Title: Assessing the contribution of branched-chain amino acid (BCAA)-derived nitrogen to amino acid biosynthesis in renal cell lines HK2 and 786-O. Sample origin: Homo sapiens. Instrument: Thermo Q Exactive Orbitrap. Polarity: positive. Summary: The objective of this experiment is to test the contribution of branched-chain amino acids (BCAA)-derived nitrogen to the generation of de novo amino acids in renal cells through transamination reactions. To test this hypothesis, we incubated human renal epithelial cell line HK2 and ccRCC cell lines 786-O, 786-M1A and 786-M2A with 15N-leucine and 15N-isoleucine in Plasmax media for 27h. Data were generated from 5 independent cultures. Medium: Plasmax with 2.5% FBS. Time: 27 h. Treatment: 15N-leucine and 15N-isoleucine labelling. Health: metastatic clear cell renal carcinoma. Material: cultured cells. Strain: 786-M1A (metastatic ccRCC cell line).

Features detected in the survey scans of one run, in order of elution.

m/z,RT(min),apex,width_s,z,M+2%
305.123,1.86,3.1e5,8,-,-
125.107,1.86,2.2e5,30,-,-
88.112,1.86,2.2e5,47,-,-
101.107,1.86,2.0e5,40,-,-
309.203,1.86,2.0e5,44,-,-
538.162,1.86,1.7e5,24,-,-
159.065,1.86,1.4e5,19,-,-
90.055,1.86,1.4e5,9,-,-
114.127,1.86,1.2e5,31,-,-
116.107,1.86,1.2e5,33,-,-
235.153,1.86,1.2e5,71,-,-
157.170,1.88,8.6e5,38,-,-
97.991,1.88,5.0e5,20,-,-
220.109,1.88,4.0e5,9,-,-
180.044,1.88,3.1e5,28,-,-
245.095,1.88,3.0e5,9,-,-
164.066,1.88,2.9e5,25,-,-
213.094,1.88,2.2e5,22,-,-
196.063,1.88,1.8e5,9,-,-
182.102,1.88,1.8e5,9,-,-
274.164,1.88,1.7e5,10,-,-
102.074,1.88,1.3e5,13,-,-
103.086,1.88,1.3e5,24,-,-
98.984,1.90,6.3e5,5,-,-
129.138,1.90,3.7e5,18,-,-
445.164,1.90,2.7e5,18,-,-
315.158,1.90,2.6e5,17,-,-
187.057,1.90,2.5e5,8,-,-
276.180,1.90,2.4e5,9,-,-
106.086,1.90,1.7e5,19,-,-
139.050,1.90,1.7e5,17,-,-
365.319,1.90,1.5e5,18,-,-
345.086,1.90,1.5e5,6,-,-
165.075,1.90,1.4e5,8,-,-
203.223,1.90,1.4e5,19,-,-
145.097,1.90,1.3e5,13,-,-
151.111,1.90,1.3e5,28,-,-
322.153,1.90,1.1e5,14,-,-
148.096,1.90,1.1e5,30,-,-
236.149,1.90,9.9e4,28,-,-
109.065,1.90,9.4e4,47,-,-
181.122,1.90,8.6e4,32,-,-
147.162,1.92,1.7e5,14,-,-
191.048,1.92,1.6e5,10,-,-
268.892,1.92,1.5e5,14,-,-
112.112,1.92,1.4e5,13,-,-
325.121,1.92,1.0e5,14,-,-
427.153,1.92,9.3e4,10,-,-
144.102,1.92,8.6e4,42,-,-
348.989,1.92,8.2e4,37,-,-
215.125,1.94,1.1e5,23,-,-
348.028,1.94,1.0e5,39,-,-
189.073,1.94,1.0e5,14,-,-
252.048,1.94,9.9e4,16,-,-
137.984,1.94,8.5e4,13,-,-
157.028,1.94,8.2e4,6,-,-
212.126,1.96,1.5e5,20,-,-
94.065,1.96,8.7e4,44,-,-
202.921,1.98,2.1e5,28,-,-
110.060,2.01,2.3e5,37,-,-
79.021,2.01,1.2e5,48,-,-
221.096,2.01,1.0e5,10,-,-
115.075,2.01,9.2e4,26,-,-
253.154,2.03,7.0e5,44,-,-
98.984,2.03,6.1e5,9,-,-
298.273,2.03,4.1e5,34,-,-
273.090,2.03,2.8e5,28,1,-
282.278,2.03,2.5e5,34,-,-
275.136,2.03,1.9e5,33,-,-
101.115,2.03,1.4e5,37,-,-
191.127,2.03,1.0e5,20,-,-
124.075,2.03,9.8e4,26,-,-
215.164,2.03,9.0e4,14,-,-
186.131,2.03,8.6e4,24,-,-
208.133,2.05,1.8e5,34,-,-
196.126,2.05,9.0e4,35,-,-
148.112,2.05,8.3e4,24,-,-
318.899,2.09,1.1e5,37,-,-
326.377,2.11,9.4e5,23,1,-
98.983,2.11,5.1e5,6,-,-
269.052,2.11,1.3e5,23,-,-
104.107,2.11,1.1e5,26,-,-
297.154,2.11,8.7e4,9,-,-
328.159,2.11,8.2e4,10,-,-
86.096,2.13,2.0e5,15,-,-
335.024,2.13,1.2e5,18,-,-
231.017,2.13,8.7e4,16,-,-
250.987,2.15,1.0e5,39,-,-
298.096,2.17,6.1e5,11,-,-
299.093,2.17,1.9e5,11,-,-
181.107,2.17,1.1e5,10,-,-
231.072,2.17,9.8e4,14,-,-
342.372,2.19,8.6e4,13,-,-
332.330,2.19,8.2e4,16,-,-
196.063,2.21,9.5e4,9,-,-
254.994,2.21,8.6e4,47,-,-
271.074,2.21,8.4e4,16,-,-
274.909,2.26,2.3e5,43,-,-
167.092,2.26,1.4e5,13,-,-
234.917,2.30,4.3e5,47,-,-
